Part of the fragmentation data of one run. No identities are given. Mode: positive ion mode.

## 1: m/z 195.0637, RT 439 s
Tall (above 40% of base peak) at m/z 138.0354.
Medium (10-40%) at m/z 195.0637	110.0357	123.0098	83.0204.
Short (below 10%) at m/z 109.0063	111.0220	139.0361.

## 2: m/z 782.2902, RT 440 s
Tall (above 40% of base peak) at m/z 782.2889	779.0376	778.7827	767.7800	779.5370	779.2903	768.0301	764.1937.
Medium (10-40%) at m/z 764.5258	768.2819	764.8614	767.5314	778.5320	768.5308	779.7816	780.0374	765.1931	753.0189	778.8521	779.2014	780.2776	753.2730.
Short (below 10%) at m/z 779.8753	780.5423	765.2708	753.5215	753.7692	765.7682	780.3417	764.7795	254.9641	765.0104	767.2669	554.3716	754.0265	739.7506.

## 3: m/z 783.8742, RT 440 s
Tall (above 40% of base peak) at m/z 783.8747	782.2889	767.7789	764.5251	768.0297	782.0397.
Medium (10-40%) at m/z 768.2814	764.1967	767.5305	764.8635	768.5339	753.2681	753.0203	765.1971.
Short (below 10%) at m/z 765.5317	753.5202	781.5359	753.7695	740.2491	782.2160	765.7622	780.0320	768.7879	739.7485	765.2690	781.3326	186.9713	740.0019	767.0139	781.9564	254.9648	781.7483	467.3102	781.7825	780.5280	766.0208.

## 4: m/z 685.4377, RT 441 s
Tall (above 40% of base peak) at m/z 685.4374.
Short (below 10%) at m/z 519.2575	520.2652	186.9705	244.9368	104.9564	683.4419	184.8652	346.7760	196.9739	228.9629	172.9519.

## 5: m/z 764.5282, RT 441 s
Tall (above 40% of base peak) at m/z 764.5279.
Medium (10-40%) at m/z 685.4379.
Short (below 10%) at m/z 753.2686	753.5213	686.4446	753.0183	102.0927	519.2592	409.2609	753.7701	525.3424	438.2814	699.4730	496.3208	679.4586	641.9340	583.8904	554.8704	380.2376	467.3045	435.2795	728.4987	700.4786	175.1073	699.9836	554.3730	583.3910	432.9947.

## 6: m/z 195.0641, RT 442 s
Tall (above 40% of base peak) at m/z 138.0348.
Medium (10-40%) at m/z 195.0643	110.0361	123.0104.
Short (below 10%) at m/z 83.0203	139.0384	108.0200.

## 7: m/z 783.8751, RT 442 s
Tall (above 40% of base peak) at m/z 783.8755	782.2914	767.7778	782.0396	768.0283.
Medium (10-40%) at m/z 764.5302	764.1884	767.5289	768.2846	764.8642	753.5158	765.1969	768.5338	753.2638	765.5239	753.0174.
Short (below 10%) at m/z 768.7813	781.7840	780.0341	765.2545	753.7711	765.0125	781.5372	754.0235	739.7423	765.7659	740.0027	186.9714	740.2449	467.3045	473.9681	781.3373	769.7379	780.5349	782.1965	409.2577.

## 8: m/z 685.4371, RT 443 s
Tall (above 40% of base peak) at m/z 685.4370.
Short (below 10%) at m/z 519.2567	520.2587	184.8629	186.9713	266.8760	172.9535.

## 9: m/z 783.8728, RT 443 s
Tall (above 40% of base peak) at m/z 783.8756	782.2901	768.0295	764.5256	782.0398.
Medium (10-40%) at m/z 767.7805	764.1931	767.5284	768.2806	764.8622	765.1953	753.2730	753.5190.
Short (below 10%) at m/z 765.5256	768.5331	768.7726	753.0154	780.5282	753.7731	765.2609	782.1376	467.3017	765.7690	781.5263	739.7432	699.9948	739.9957	764.2735	438.7835	447.2898	780.2801	701.4310	754.2740	641.4348	764.0255	781.7887.

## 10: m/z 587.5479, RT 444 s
Tall (above 40% of base peak) at m/z 587.5477.
Short (below 10%) at m/z 519.2557	520.2646	104.9564	186.9696	184.8628	176.0390	172.9535	254.9660.

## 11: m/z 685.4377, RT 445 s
Tall (above 40% of base peak) at m/z 685.4365.
Short (below 10%) at m/z 519.2590	520.2595	184.8631	186.9705	176.0392	268.9782	104.9561	284.7947.

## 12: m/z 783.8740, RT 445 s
Tall (above 40% of base peak) at m/z 783.8743	782.2903	782.0373	767.7778	768.0287.
Medium (10-40%) at m/z 764.5265	764.1922	767.5281	768.2826	753.2704	764.8589	768.5280.
Short (below 10%) at m/z 753.0152	753.7739	754.0212	781.5345	765.1987	781.7841	780.2751	765.5301	765.0106	780.5264	701.4357	768.7839	765.2604	768.1223	496.3291	438.2815	765.7723	767.2786	769.5189	746.7189	753.5282	612.4087	781.3350	739.9941.

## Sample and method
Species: Paenibacillus
Acquired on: impact HD
Preparation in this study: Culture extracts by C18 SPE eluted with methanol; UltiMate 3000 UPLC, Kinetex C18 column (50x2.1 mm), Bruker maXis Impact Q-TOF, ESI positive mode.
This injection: material: bacterial culture extract; time: 96 h; medium: Nutrient Broth; treatment: coffee extract
Title: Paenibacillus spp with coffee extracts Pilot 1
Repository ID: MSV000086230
